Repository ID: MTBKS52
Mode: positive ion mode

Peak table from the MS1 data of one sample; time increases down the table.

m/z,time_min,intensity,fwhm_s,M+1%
555.403,16.49,1.3e1,4,-
576.503,16.50,5.7e1,8,-
563.493,16.50,3.7e1,13,-
757.659,16.50,1.8e1,4,-
143.964,16.50,1.6e1,7,-
671.568,16.51,3.4e1,14,-
558.456,16.51,2.2e1,8,-
574.494,16.52,4.9e1,9,-
704.617,16.52,4.8e1,7,-
734.668,16.52,3.0e1,4,-
687.592,16.52,2.9e1,4,-
710.637,16.52,2.6e1,4,-
696.575,16.52,2.5e1,7,-
215.126,16.52,2.2e1,6,-
103.963,16.52,2.2e1,14,-
762.699,16.52,1.8e1,6,-
141.986,16.52,1.4e1,9,-
552.507,16.52,6.1e1,5,-
601.503,16.52,4.2e1,5,-
629.532,16.52,3.8e1,6,-
615.497,16.52,3.3e1,5,-
559.459,16.52,2.3e1,3,-
669.571,16.52,2.3e1,8,-
729.624,16.52,2.0e1,4,-
469.900,16.52,1.3e1,6,-
419.304,16.52,1.2e1,3,-
715.154,16.52,1.0e1,5,-
623.565,16.53,4.9e1,3,-
273.159,16.53,4.4e1,7,-
597.567,16.53,2.9e1,6,-
573.468,16.53,2.7e1,6,-
685.576,16.53,2.6e1,3,-
726.624,16.53,2.1e1,2,-
184.985,16.53,1.6e1,6,-
631.547,16.54,4.2e1,10,-
413.252,16.54,3.4e1,3,-
421.310,16.54,1.2e1,3,-
185.111,16.54,1.1e1,5,-
575.476,16.55,3.0e1,5,-
570.562,16.55,2.9e1,6,-
182.189,16.55,2.6e1,8,-
711.615,16.55,1.8e1,4,-
754.635,16.55,1.7e1,5,-
149.028,16.55,1.2e1,6,-
739.660,16.55,1.2e1,5,-
236.972,16.55,1.0e1,5,-
554.517,16.56,5.8e1,9,-
605.535,16.56,5.4e1,16,-
684.582,16.56,3.7e1,7,-
549.473,16.56,3.5e1,17,-
656.567,16.56,3.0e1,6,-
587.487,16.56,2.9e1,14,-
304.962,16.56,2.9e1,3,-
532.455,16.56,2.4e1,4,-
517.401,16.56,1.4e1,6,-
645.559,16.57,3.9e1,16,-
158.966,16.57,3.2e1,5,-
229.135,16.57,3.2e1,3,-
658.572,16.57,5.2e1,16,-
539.495,16.57,2.8e1,9,-
735.619,16.57,1.9e1,6,-
695.648,16.57,1.8e1,5,-
545.446,16.57,1.7e1,5,-
774.621,16.57,1.6e1,4,-
527.501,16.57,1.5e1,4,-
661.588,16.58,4.5e1,7,-
647.574,16.58,4.2e1,4,-
586.487,16.58,3.4e1,11,-
129.992,16.58,3.1e1,9,-
728.627,16.58,2.9e1,9,-
480.430,16.58,1.7e1,4,-
686.444,16.58,1.0e1,5,-
550.498,16.59,5.5e1,10,-
638.621,16.59,5.1e1,4,-
619.553,16.59,4.3e1,7,-
540.517,16.59,4.0e1,5,-
683.577,16.59,3.3e1,3,-
629.522,16.59,2.9e1,5,-
186.147,16.59,1.8e1,6,-
217.097,16.59,1.7e1,4,-
197.967,16.59,1.1e1,4,-
512.478,16.60,3.3e1,8,-
569.543,16.60,2.9e1,5,-
521.452,16.60,2.6e1,10,-
716.653,16.60,2.6e1,6,-
751.645,16.60,1.4e1,5,-
538.494,16.61,5.5e1,11,-
512.494,16.61,2.8e1,4,-
598.583,16.61,2.6e1,5,-
471.301,16.61,2.0e1,3,-
576.514,16.62,4.8e1,2,-
649.579,16.62,4.3e1,8,-
510.479,16.62,3.0e1,4,-
697.613,16.62,2.8e1,6,-
730.650,16.62,2.7e1,10,-
401.915,16.62,2.0e1,3,-
640.507,16.62,1.8e1,5,-
761.662,16.62,1.7e1,5,-
646.579,16.63,5.9e1,12,-
686.595,16.63,3.7e1,6,-
652.620,16.63,3.7e1,5,-
537.469,16.63,3.1e1,4,-
642.550,16.63,2.8e1,6,-
430.890,16.63,2.2e1,5,-
727.641,16.63,1.9e1,6,-
490.399,16.63,1.2e1,6,-
609.569,16.63,4.8e1,2,-
527.493,16.63,1.6e1,5,-
672.588,16.64,4.5e1,14,-
536.486,16.64,3.9e1,4,-
603.524,16.64,3.8e1,5,-
273.154,16.64,3.2e1,2,-
102.134,16.64,2.2e1,5,-
514.503,16.64,1.9e1,7,-
486.475,16.64,1.1e1,7,-
528.525,16.65,1.7e1,7,-
397.290,16.65,1.4e1,4,-
621.574,16.66,5.6e1,4,-
635.587,16.66,4.8e1,5,-
167.035,16.66,4.3e1,4,-
515.341,16.66,2.0e1,5,-
623.334,16.66,7.2e0,6,-
678.630,16.67,4.9e1,3,-
579.534,16.67,4.3e1,7,-
565.517,16.67,3.7e1,3,-
702.616,16.67,3.1e1,4,-
559.447,16.67,2.0e1,4,-
740.647,16.67,1.8e1,6,-
637.591,16.68,4.3e1,10,-
783.516,16.68,3.9e1,4,-
616.534,16.68,5.3e1,7,-
574.487,16.68,5.1e1,10,-
273.160,16.68,3.9e1,3,-
719.641,16.68,2.0e1,4,-
472.459,16.68,9.1e0,7,-
630.548,16.69,5.8e1,7,-
633.564,16.69,5.0e1,11,-
279.157,16.69,2.8e1,4,-
722.624,16.69,2.6e1,8,-
506.436,16.69,1.8e1,5,-
621.388,16.69,1.7e1,3,-
635.576,16.70,5.7e1,10,-
588.512,16.70,4.5e1,8,-
643.555,16.70,3.2e1,4,-
560.473,16.70,3.0e1,4,-
695.621,16.70,2.3e1,4,-
498.868,16.70,1.3e1,7,-
538.502,16.71,5.0e1,6,-
675.607,16.71,4.5e1,4,-
629.535,16.71,3.8e1,9,-
693.640,16.71,3.1e1,4,-
102.090,16.71,3.0e1,3,-
669.566,16.71,2.8e1,5,-
158.968,16.71,2.8e1,5,-
712.606,16.71,2.0e1,5,-
676.612,16.72,5.6e1,19,-
593.537,16.72,4.9e1,5,-
554.529,16.72,4.8e1,6,-
229.135,16.72,2.8e1,8,-
542.532,16.72,2.5e1,7,-
752.676,16.72,1.9e1,5,-
500.481,16.72,1.4e1,4,-
621.558,16.73,5.4e1,9,-
595.549,16.73,4.2e1,7,-
673.581,16.73,3.7e1,4,-
215.123,16.73,2.5e1,4,-
528.509,16.73,2.4e1,2,-
610.142,16.73,1.6e1,9,-
540.509,16.73,4.9e1,5,-
614.527,16.73,4.1e1,6,-
702.638,16.73,3.6e1,7,-
589.503,16.73,3.5e1,7,-
572.469,16.73,3.0e1,4,-
627.518,16.73,3.0e1,7,-
535.458,16.73,2.8e1,9,-
558.459,16.73,2.1e1,6,-
663.617,16.74,4.3e1,5,-
672.600,16.74,3.8e1,3,-
698.595,16.74,3.3e1,8,-
508.451,16.74,3.2e1,4,-
584.579,16.74,2.7e1,4,-
496.459,16.74,2.6e1,4,-
430.897,16.74,2.1e1,8,-
581.542,16.75,5.5e1,4,-
265.954,16.75,4.9e1,4,-
645.554,16.75,4.7e1,6,-
647.566,16.75,4.5e1,7,-
631.545,16.75,3.7e1,7,-
628.537,16.75,3.4e1,6,-
484.466,16.75,2.0e1,3,-
504.413,16.75,1.2e1,4,-
105.959,16.75,1.1e1,5,-
642.541,16.76,4.5e1,7,-
561.470,16.76,3.1e1,4,-
556.544,16.76,2.2e1,5,-
102.133,16.76,2.2e1,7,-
844.690,16.76,1.1e1,4,-
526.505,16.77,4.8e1,4,-
718.649,16.77,4.0e1,7,-
637.608,16.77,3.8e1,6,-
655.556,16.77,3.0e1,9,-
625.605,16.77,2.9e1,9,-
764.668,16.77,2.1e1,5,-
624.589,16.78,5.9e1,8,-
607.542,16.78,5.7e1,6,-
674.600,16.78,5.6e1,11,-
602.517,16.78,5.6e1,17,-
690.624,16.78,4.8e1,10,-
273.161,16.78,4.1e1,4,-
706.645,16.78,3.9e1,6,-
643.538,16.78,3.8e1,6,-
613.496,16.78,3.1e1,5,-
514.493,16.78,1.9e1,6,-
741.624,16.78,1.8e1,4,-
726.636,16.78,1.7e1,4,-
555.413,16.78,1.3e1,5,-
630.540,16.79,5.8e1,11,-
616.535,16.79,5.3e1,5,-
537.140,16.79,5.2e1,6,-
601.497,16.79,4.4e1,7,-
524.483,16.79,4.2e1,14,-
587.487,16.79,3.1e1,13,-
714.630,16.79,3.0e1,5,-
103.965,16.79,2.1e1,5,-
111.021,16.79,1.3e1,6,-
170.097,16.79,1.1e1,6,-
493.417,16.79,1.1e1,3,-
541.079,16.79,4.6e1,6,-
589.512,16.79,3.8e1,3,-
102.094,16.79,2.0e1,4,-
672.589,16.80,4.9e1,4,-
541.093,16.80,4.9e1,5,-
638.624,16.80,4.4e1,3,-
686.600,16.80,4.4e1,6,-
158.965,16.80,3.6e1,10,-
666.533,16.80,1.9e1,4,-
568.550,16.81,6.0e1,5,-
506.430,16.81,1.9e1,6,-
765.417,16.81,1.6e1,2,-
505.410,16.81,1.5e1,6,-
171.152,16.81,1.1e1,5,-
614.518,16.82,3.9e1,4,-
537.483,16.82,3.3e1,8,-
583.552,16.82,3.2e1,4,-
535.467,16.82,2.5e1,4,-
508.460,16.82,2.4e1,4,-
593.533,16.83,5.5e1,16,-
676.622,16.83,4.8e1,6,-
615.514,16.83,3.5e1,4,-
520.442,16.83,2.6e1,4,-
523.456,16.83,2.0e1,4,-
639.485,16.83,1.7e1,6,-
679.641,16.84,3.0e1,8,-
726.624,16.84,2.8e1,14,-
653.543,16.84,1.9e1,6,-
186.144,16.84,1.7e1,2,-
582.558,16.84,5.7e1,5,-
548.477,16.84,4.9e1,19,-
526.496,16.84,4.3e1,15,-
623.587,16.84,4.2e1,5,-
642.547,16.84,3.9e1,5,-
657.548,16.84,2.9e1,6,-
406.297,16.84,1.8e1,4,-
511.472,16.84,1.7e1,5,-
575.369,16.84,1.6e1,3,-
610.568,16.85,5.4e1,4,-
694.627,16.85,4.5e1,4,-
577.513,16.85,4.2e1,4,-
656.564,16.85,3.7e1,6,-
560.486,16.85,3.3e1,5,-
730.663,16.85,3.2e1,5,-
510.473,16.85,2.9e1,4,-
689.622,16.85,2.8e1,5,-
521.449,16.85,2.5e1,6,-
645.564,16.86,3.9e1,5,-
549.480,16.86,3.7e1,8,-
601.510,16.86,3.4e1,7,-
597.462,16.86,2.0e1,6,-
136.025,16.86,1.7e1,9,-
678.628,16.87,6.0e1,3,-
562.490,16.87,5.4e1,21,-
635.588,16.87,5.1e1,5,-
565.509,16.87,3.5e1,4,-
508.453,16.87,3.4e1,5,-
612.515,16.87,3.0e1,4,-
621.561,16.88,5.1e1,3,-
631.536,16.88,4.5e1,8,-
561.469,16.88,2.9e1,6,-
685.594,16.88,2.8e1,7,-
599.472,16.88,2.8e1,4,-
752.662,16.88,1.9e1,2,-
102.096,16.88,1.7e1,5,-
326.864,16.88,1.6e1,8,-
609.566,16.89,6.0e1,14,-
595.554,16.89,5.1e1,7,-
692.637,16.89,5.0e1,3,-
645.548,16.89,4.8e1,3,-
427.267,16.89,4.2e1,11,-
665.620,16.89,4.0e1,8,-
532.439,16.89,2.9e1,10,-
586.498,16.89,2.6e1,3,-
102.130,16.89,2.1e1,4,-
519.431,16.89,1.7e1,5,-
440.924,16.89,1.2e1,3,-
720.681,16.90,4.1e1,3,-
146.985,16.90,3.8e1,8,-
575.495,16.90,3.1e1,3,-
547.468,16.90,2.7e1,5,-
542.419,16.90,1.5e1,4,-
605.535,16.90,5.4e1,7,-
661.588,16.90,5.4e1,7,-
705.622,16.90,2.5e1,4,-
362.916,16.90,2.0e1,4,-
186.150,16.90,2.0e1,3,-
530.443,16.90,1.6e1,3,-
429.255,16.90,1.2e1,4,-
568.535,16.91,5.3e1,6,54
623.573,16.91,5.1e1,5,-
577.500,16.91,4.4e1,10,-
570.544,16.91,3.8e1,5,-
724.635,16.91,3.6e1,5,-
558.458,16.91,3.4e1,5,-
146.981,16.91,2.6e1,9,-
304.965,16.91,2.5e1,7,-
591.513,16.92,4.7e1,16,-
595.563,16.92,4.3e1,4,-
673.587,16.92,4.1e1,10,-
611.580,16.92,2.9e1,7,-
487.341,16.92,2.2e1,5,-
529.395,16.92,1.5e1,6,-
674.604,16.93,5.3e1,5,-
534.457,16.93,3.8e1,5,-
544.451,16.93,2.5e1,4,-
401.922,16.93,2.0e1,7,-
469.900,16.93,1.7e1,5,-
470.444,16.93,1.2e1,3,-
136.022,16.93,1.0e1,5,-
702.629,16.94,4.5e1,3,-
158.966,16.94,4.3e1,11,-
732.660,16.94,3.7e1,5,-
215.122,16.94,2.9e1,10,-
653.636,16.94,2.3e1,5,-
516.429,16.94,1.5e1,5,-
149.028,16.94,1.5e1,5,-
658.569,16.95,5.6e1,8,-
588.508,16.95,5.0e1,6,-
574.493,16.95,4.6e1,5,-
560.475,16.95,4.0e1,5,-
589.515,16.95,3.8e1,9,-
655.549,16.95,3.1e1,10,-
102.135,16.95,2.5e1,8,-
430.897,16.95,2.2e1,3,-
528.533,16.95,1.8e1,7,-
607.550,16.95,6.1e1,8,-
637.605,16.95,4.9e1,5,-
540.505,16.95,4.4e1,5,-
565.513,16.95,4.3e1,4,-
643.544,16.95,3.8e1,6,-
563.481,16.95,3.2e1,3,-
362.903,16.95,2.6e1,3,-
518.426,16.96,2.6e1,4,-
573.474,16.96,2.3e1,6,-
496.462,16.96,2.1e1,3,-
952.512,16.98,2.9e1,5,-
506.447,16.98,1.9e1,3,-
511.464,16.98,1.8e1,4,-
594.370,16.99,2.3e1,5,-
229.198,16.99,1.8e1,3,-
1021.535,16.99,1.2e1,5,-
374.283,17.00,4.2e1,3,-
779.435,17.01,2.3e1,5,-
621.395,17.01,3.9e1,6,-
625.484,17.01,1.7e1,4,-
700.620,17.03,4.1e1,4,-
600.508,17.03,3.4e1,3,-
1066.483,17.03,2.9e1,8,-
391.261,17.03,2.9e1,4,-
915.388,17.03,2.8e1,5,-
653.624,17.03,2.7e1,3,-
496.454,17.03,2.4e1,5,-
186.150,17.03,1.9e1,7,-
102.096,17.03,1.8e1,4,-
1027.471,17.04,5.2e1,7,-
702.638,17.04,4.2e1,5,-
510.464,17.04,3.8e1,5,-
671.569,17.04,3.4e1,6,-
575.493,17.04,3.1e1,4,-
430.891,17.04,3.1e1,3,-
699.594,17.04,2.8e1,6,-
525.481,17.04,2.1e1,3,-
514.496,17.04,1.9e1,5,-
124.090,17.04,1.2e1,5,-
869.361,17.04,1.1e1,4,-
631.548,17.05,5.9e1,5,-
603.516,17.05,5.8e1,25,-
617.533,17.05,5.2e1,5,-
643.528,17.05,4.7e1,6,-
545.438,17.05,2.5e1,3,-
519.423,17.05,1.9e1,6,-
827.325,17.05,1.5e1,3,-
